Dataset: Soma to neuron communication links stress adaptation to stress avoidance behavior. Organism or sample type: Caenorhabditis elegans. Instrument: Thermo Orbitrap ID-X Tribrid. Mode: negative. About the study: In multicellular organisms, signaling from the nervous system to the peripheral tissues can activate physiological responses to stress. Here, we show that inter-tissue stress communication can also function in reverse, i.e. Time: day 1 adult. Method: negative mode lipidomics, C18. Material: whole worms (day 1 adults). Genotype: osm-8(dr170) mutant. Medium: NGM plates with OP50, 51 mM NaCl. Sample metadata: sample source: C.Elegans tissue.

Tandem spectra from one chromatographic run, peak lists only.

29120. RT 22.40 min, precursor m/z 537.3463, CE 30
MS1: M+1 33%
{59.0138, 100}
{64.0552, 49}
{105.8991, 44}
{477.3258, 69}

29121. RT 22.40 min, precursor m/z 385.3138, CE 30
{61.4171, 49}
{69.7499, 49}
{369.2831, 86}
{385.3135, 100}

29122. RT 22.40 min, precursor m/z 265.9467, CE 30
{55.4461, 76}
{74.1375, 74}
{121.0293, 100}
{122.0333, 87}

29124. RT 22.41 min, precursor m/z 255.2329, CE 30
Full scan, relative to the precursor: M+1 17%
{255.1616, 1}
{255.2046, 3}
{255.2329, 100}
{255.2870, 1}
{255.3033, 1}

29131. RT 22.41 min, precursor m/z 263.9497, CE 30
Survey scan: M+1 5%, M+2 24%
{61.9881, 100}
{74.5844, 85}
{80.0476, 71}
{91.7916, 69}
{97.5897, 66}
{122.7916, 71}
{127.8566, 74}

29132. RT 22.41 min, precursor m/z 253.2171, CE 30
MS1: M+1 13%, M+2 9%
{72.5667, 9}
{253.2172, 100}

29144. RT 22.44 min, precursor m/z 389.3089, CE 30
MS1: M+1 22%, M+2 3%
{59.0139, 100}

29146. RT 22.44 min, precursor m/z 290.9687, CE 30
{59.0140, 6}
{61.9882, 100}
{127.0014, 5}
{184.9545, 5}

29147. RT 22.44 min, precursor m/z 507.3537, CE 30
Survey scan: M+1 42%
{59.0138, 100}
{104.5856, 21}
{104.7163, 20}
{141.6074, 21}
{179.7090, 20}
{207.9230, 19}
{435.0131, 24}

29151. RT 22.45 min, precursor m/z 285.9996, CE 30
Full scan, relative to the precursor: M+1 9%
{51.6884, 8}
{53.5963, 7}
{54.1679, 8}
{59.0138, 100}
{65.7822, 8}
{77.3610, 7}
{127.7623, 7}
{225.9791, 12}

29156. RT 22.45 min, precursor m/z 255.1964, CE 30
{255.2034, 3}
{255.2328, 100}

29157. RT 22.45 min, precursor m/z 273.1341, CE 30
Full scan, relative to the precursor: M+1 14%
{59.0142, 75}
{60.9558, 92}
{130.1199, 98}
{136.1263, 81}
{156.1424, 79}
{273.1364, 100}

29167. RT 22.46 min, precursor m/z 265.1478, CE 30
{53.1773, 13}
{56.1682, 11}
{121.0296, 100}
{122.4130, 13}
{128.6042, 12}
{188.7227, 13}
{251.9750, 12}
{265.1488, 26}

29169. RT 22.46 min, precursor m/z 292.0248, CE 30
{59.0139, 29}
{61.9883, 100}
{113.0946, 13}
{170.8511, 13}
{172.8011, 15}
{193.1611, 15}
{248.2023, 60}

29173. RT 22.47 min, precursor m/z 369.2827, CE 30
{59.0139, 64}
{61.9886, 27}
{99.0086, 33}
{187.1933, 26}
{229.9699, 28}
{369.2830, 100}

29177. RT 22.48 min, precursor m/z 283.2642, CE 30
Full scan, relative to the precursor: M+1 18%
{283.2642, 100}
{283.3470, 1}

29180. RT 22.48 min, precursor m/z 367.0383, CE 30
{121.0295, 100}
{203.0336, 51}
{223.9261, 13}
{238.1756, 15}
{317.0081, 12}

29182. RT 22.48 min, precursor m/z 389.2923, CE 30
{59.0138, 100}

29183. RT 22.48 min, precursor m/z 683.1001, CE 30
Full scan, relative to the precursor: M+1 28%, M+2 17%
{118.3469, 73}
{160.3538, 80}
{224.7742, 100}
{255.0304, 97}

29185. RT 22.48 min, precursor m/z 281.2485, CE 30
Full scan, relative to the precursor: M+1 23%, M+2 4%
{116.9723, 3}
{281.2486, 100}

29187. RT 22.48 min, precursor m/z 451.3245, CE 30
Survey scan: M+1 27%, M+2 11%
{75.3609, 8}
{75.4430, 8}
{79.3482, 9}
{121.0294, 100}
{243.1394, 9}
{348.3163, 8}
{421.6034, 10}

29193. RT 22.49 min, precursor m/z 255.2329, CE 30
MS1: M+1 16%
{255.2036, 3}
{255.2328, 100}

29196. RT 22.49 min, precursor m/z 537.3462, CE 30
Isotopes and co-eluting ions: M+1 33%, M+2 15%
{59.0140, 100}
{359.9422, 62}
{440.2959, 61}
{477.3334, 76}

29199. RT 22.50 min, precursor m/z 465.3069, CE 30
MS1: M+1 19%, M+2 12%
{59.0139, 100}
{61.9886, 11}
{77.7619, 10}
{94.2398, 10}
{104.2172, 12}
{154.7989, 12}
{171.4618, 11}
{405.2899, 34}

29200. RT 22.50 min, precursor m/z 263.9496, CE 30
{58.5089, 88}
{91.4462, 88}
{161.9176, 94}
{203.9292, 88}
{253.6276, 100}

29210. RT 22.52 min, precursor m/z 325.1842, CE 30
{88.8802, 18}
{143.9617, 19}
{325.1884, 100}

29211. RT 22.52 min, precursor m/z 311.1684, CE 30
{83.0252, 47}
{96.1086, 26}
{98.0252, 28}
{223.2077, 76}
{267.1977, 38}
{311.1701, 100}

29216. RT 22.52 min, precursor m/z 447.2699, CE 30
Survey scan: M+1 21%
{63.3306, 40}
{94.4436, 38}
{119.8149, 40}
{143.5668, 44}
{200.7153, 60}
{237.7140, 42}
{251.4949, 41}
{259.0539, 41}
{283.2656, 87}
{365.2691, 100}

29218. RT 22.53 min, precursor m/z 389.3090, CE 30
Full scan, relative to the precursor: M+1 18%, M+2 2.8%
{59.0139, 100}

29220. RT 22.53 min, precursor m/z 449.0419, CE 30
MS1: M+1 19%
{85.8934, 27}
{121.0293, 52}
{141.0169, 43}
{203.0332, 100}
{281.7308, 29}
{347.2657, 25}
{439.9176, 32}

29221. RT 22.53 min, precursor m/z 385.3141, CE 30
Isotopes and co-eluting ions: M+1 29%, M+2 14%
{59.0138, 99}
{115.1464, 54}
{369.2835, 100}
{385.3142, 49}

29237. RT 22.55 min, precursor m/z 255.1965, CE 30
{255.2040, 3}
{255.2329, 100}

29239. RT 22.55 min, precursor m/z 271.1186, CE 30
{114.8520, 45}
{115.1106, 41}
{160.0768, 45}
{207.9381, 47}
{271.1194, 100}

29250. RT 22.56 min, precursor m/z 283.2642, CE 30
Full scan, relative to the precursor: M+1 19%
{283.1830, 1}
{283.2643, 100}
{283.3466, 1}

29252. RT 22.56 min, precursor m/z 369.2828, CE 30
{59.0140, 44}
{68.0672, 16}
{99.0089, 36}
{126.8415, 15}
{141.0172, 19}
{287.9954, 23}
{369.2822, 100}

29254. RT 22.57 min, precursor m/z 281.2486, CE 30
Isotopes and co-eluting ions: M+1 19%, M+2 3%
{116.9724, 4}
{281.2487, 100}

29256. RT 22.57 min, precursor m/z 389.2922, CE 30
{59.0138, 100}

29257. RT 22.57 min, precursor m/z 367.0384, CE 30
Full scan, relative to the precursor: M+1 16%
{65.0403, 11}
{121.0295, 100}
{203.0328, 48}

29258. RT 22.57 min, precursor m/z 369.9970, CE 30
{59.0139, 100}
{61.9886, 71}
{99.0091, 79}
{141.0162, 47}
{198.8579, 42}
{269.0457, 50}
{363.3740, 49}

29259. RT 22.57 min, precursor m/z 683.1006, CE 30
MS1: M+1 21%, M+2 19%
{111.0489, 74}
{138.0198, 100}
{181.7897, 76}
{347.7458, 71}

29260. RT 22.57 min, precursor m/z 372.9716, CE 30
{59.0139, 23}
{61.9882, 100}
{79.0894, 12}
{127.0014, 19}
{143.9917, 19}
{226.8882, 13}
{242.7935, 13}
{344.3941, 17}

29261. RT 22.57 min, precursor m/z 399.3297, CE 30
{50.9347, 58}
{59.0141, 69}
{141.0172, 59}
{143.0799, 61}
{196.1225, 54}
{235.9747, 58}
{340.7376, 54}
{383.3012, 100}

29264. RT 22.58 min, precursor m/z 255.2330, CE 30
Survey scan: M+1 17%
{255.2045, 3}
{255.2330, 100}

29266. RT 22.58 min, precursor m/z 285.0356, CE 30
{59.0137, 25}
{121.0294, 100}
{141.0162, 10}
{203.0326, 29}

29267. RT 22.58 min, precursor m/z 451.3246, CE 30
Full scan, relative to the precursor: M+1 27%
{50.0428, 9}
{121.0294, 100}
{326.8985, 8}
{446.0557, 8}

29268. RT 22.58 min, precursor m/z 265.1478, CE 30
{64.0321, 8}
{121.0295, 100}
{265.1490, 29}

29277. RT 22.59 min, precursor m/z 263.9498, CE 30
{56.7861, 86}
{63.7971, 87}
{127.9915, 100}

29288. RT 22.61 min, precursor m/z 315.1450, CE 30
{59.0137, 100}
{61.9885, 86}
{85.0854, 68}
{255.2314, 63}
{271.3376, 63}

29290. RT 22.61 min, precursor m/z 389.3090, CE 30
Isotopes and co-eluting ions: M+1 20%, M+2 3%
{59.0139, 100}

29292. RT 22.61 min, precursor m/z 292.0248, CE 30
{59.0140, 42}
{61.9882, 100}
{94.9748, 11}
{193.1597, 19}
{248.2030, 39}
{267.2997, 12}

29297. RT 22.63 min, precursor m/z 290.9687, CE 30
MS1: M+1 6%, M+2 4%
{59.0138, 8}
{61.9884, 100}
{127.0012, 5}
{141.0168, 3}
{184.9547, 4}
{244.9763, 2}

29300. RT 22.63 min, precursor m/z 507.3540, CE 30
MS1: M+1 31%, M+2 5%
{59.0137, 100}
{76.9056, 21}
{77.0076, 22}
{94.0543, 24}
{137.8922, 19}
{160.0874, 26}
{207.1420, 23}

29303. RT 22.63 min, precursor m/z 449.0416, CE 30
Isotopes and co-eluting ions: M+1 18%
{121.0297, 69}
{141.0172, 46}
{203.0334, 100}
{326.8399, 35}

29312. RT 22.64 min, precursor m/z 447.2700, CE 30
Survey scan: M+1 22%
{59.0138, 38}
{74.0569, 34}
{119.1131, 30}
{222.7556, 31}
{280.9194, 27}
{283.2653, 100}
{363.2791, 31}
{365.2667, 86}

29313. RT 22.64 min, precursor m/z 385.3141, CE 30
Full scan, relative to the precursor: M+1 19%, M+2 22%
{59.0138, 76}
{146.9651, 61}
{369.2860, 86}
{385.3172, 100}

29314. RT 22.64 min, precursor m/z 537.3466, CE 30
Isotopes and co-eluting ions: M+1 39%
{59.0138, 100}
{69.2028, 40}
{96.5875, 41}
{200.0647, 50}
{477.3260, 64}

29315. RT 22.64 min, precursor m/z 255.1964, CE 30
{255.2046, 3}
{255.2329, 100}

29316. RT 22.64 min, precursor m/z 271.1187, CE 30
{57.2459, 87}
{59.8530, 100}
{76.4822, 88}
{77.4189, 87}
{104.0447, 93}

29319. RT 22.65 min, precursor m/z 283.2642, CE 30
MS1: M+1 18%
{283.1831, 1}
{283.2643, 100}
{283.3469, 1}

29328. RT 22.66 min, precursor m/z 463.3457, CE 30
{59.0139, 29}
{92.9489, 11}
{187.8054, 14}
{222.7749, 15}
{283.2655, 100}
